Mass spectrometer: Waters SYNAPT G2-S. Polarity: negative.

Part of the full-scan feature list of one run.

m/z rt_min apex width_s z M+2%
125.929 10.72 2.0e2 56 - -
265.903 10.80 3.6e2 81 - -
492.809 10.80 2.1e2 20 - -
602.785 10.80 2.0e2 36 - -
737.752 10.80 1.6e2 28 - -
448.837 10.80 1.3e2 21 - -
805.741 10.85 2.3e2 59 - -
553.859 10.85 2.1e2 43 - -
187.022 10.85 1.7e2 36 - -
630.785 10.85 1.4e2 23 - -
662.742 10.93 2.3e2 40 - -
328.808 10.93 1.9e2 56 - -
181.991 10.93 1.3e2 36 - -
554.852 10.99 4.6e2 72 - -
538.884 10.99 2.8e2 79 - -
318.952 10.99 2.7e2 127 - -
578.775 10.99 2.2e2 20 - -
172.941 10.99 2.0e2 89 - -
684.748 11.05 2.5e2 33 - -
407.185 11.05 1.4e2 23 - -
417.887 11.05 1.3e2 48 - -
654.789 11.13 2.7e2 56 - -
418.879 11.13 2.7e2 20 - -
674.856 11.13 2.4e2 44 - -
168.989 11.13 2.0e2 43 - -
824.747 11.13 1.9e2 33 - -
646.760 11.13 1.6e2 35 - -
814.772 11.19 4.9e2 99 - -
804.730 11.19 4.3e2 16 - -
271.064 11.19 4.1e2 157 - -
658.734 11.19 3.0e2 44 - -
670.766 11.19 2.9e2 40 - -
789.763 11.19 2.0e2 41 - -
720.786 11.26 4.0e2 28 - -
798.793 11.26 3.9e2 20 - -
250.964 11.26 3.5e2 84 - -
830.755 11.26 3.4e2 53 - -
782.734 11.26 2.5e2 35 - -
838.710 11.26 2.5e2 23 - -
611.825 11.26 2.2e2 25 - -
172.958 11.26 2.2e2 31 - -
662.827 11.32 4.8e2 152 - -
246.038 11.32 4.1e2 128 - -
197.962 11.32 2.2e2 44 - -
238.932 11.40 1.4e3 43 - -
239.067 11.40 3.9e2 132 - -
600.785 11.40 2.9e2 81 - -
353.200 11.40 2.3e2 76 - -
290.859 11.40 1.9e2 28 - -
730.720 11.40 1.7e2 56 - -
263.878 11.40 1.7e2 23 - -
167.033 11.40 1.7e2 116 - -
828.738 11.40 1.6e2 28 - -
736.748 11.46 5.8e2 56 - -
806.741 11.46 5.8e2 36 - -
824.716 11.46 3.6e2 33 - -
280.912 11.46 3.3e2 36 - -
842.780 11.46 2.8e2 40 - -
654.795 11.46 2.6e2 15 - -
849.764 11.46 2.1e2 44 - -
256.901 11.46 2.0e2 76 - -
569.835 11.46 1.9e2 61 - -
381.230 11.52 7.9e2 31 1 -
209.079 11.52 4.9e2 137 - -
220.954 11.52 4.1e2 153 - -
470.896 11.52 3.3e2 88 - -
237.944 11.52 3.2e2 176 - -
638.807 11.52 3.2e2 40 - -
144.045 11.52 2.6e2 117 - -
165.041 11.52 2.3e2 68 - -
129.929 11.52 2.2e2 23 - -
321.207 11.52 2.1e2 96 - -
128.961 11.59 3.1e2 25 - -
826.806 11.59 2.7e2 51 - -
233.155 11.59 1.5e2 36 - -
832.757 11.65 3.0e2 36 - -
618.756 11.65 2.4e2 40 - -
562.809 11.65 1.4e2 16 - -
254.905 11.73 4.7e2 112 - -
705.808 11.73 3.5e2 21 - -
334.916 11.73 2.7e2 44 - -
737.754 11.73 1.8e2 31 - -
570.827 11.79 3.9e2 91 - -
558.797 11.79 3.6e2 48 - -
686.744 11.79 1.7e2 56 - -
602.782 11.79 1.3e2 28 - -
195.065 11.79 1.2e2 31 - -
364.869 11.87 4.7e2 104 - -
721.783 11.87 2.9e2 120 - -
178.051 11.92 1.3e3 253 - -
821.714 11.92 2.2e2 28 - -
816.781 11.92 2.2e2 35 - -
798.793 11.92 2.2e2 28 - -
147.067 11.92 1.8e2 28 - -
792.764 11.92 1.6e2 31 - -
833.746 11.92 1.1e2 20 - -
584.808 11.98 5.2e2 44 - -
758.820 11.98 3.0e2 76 - -
340.864 11.98 2.4e2 59 - -
341.142 11.98 1.9e2 23 - -
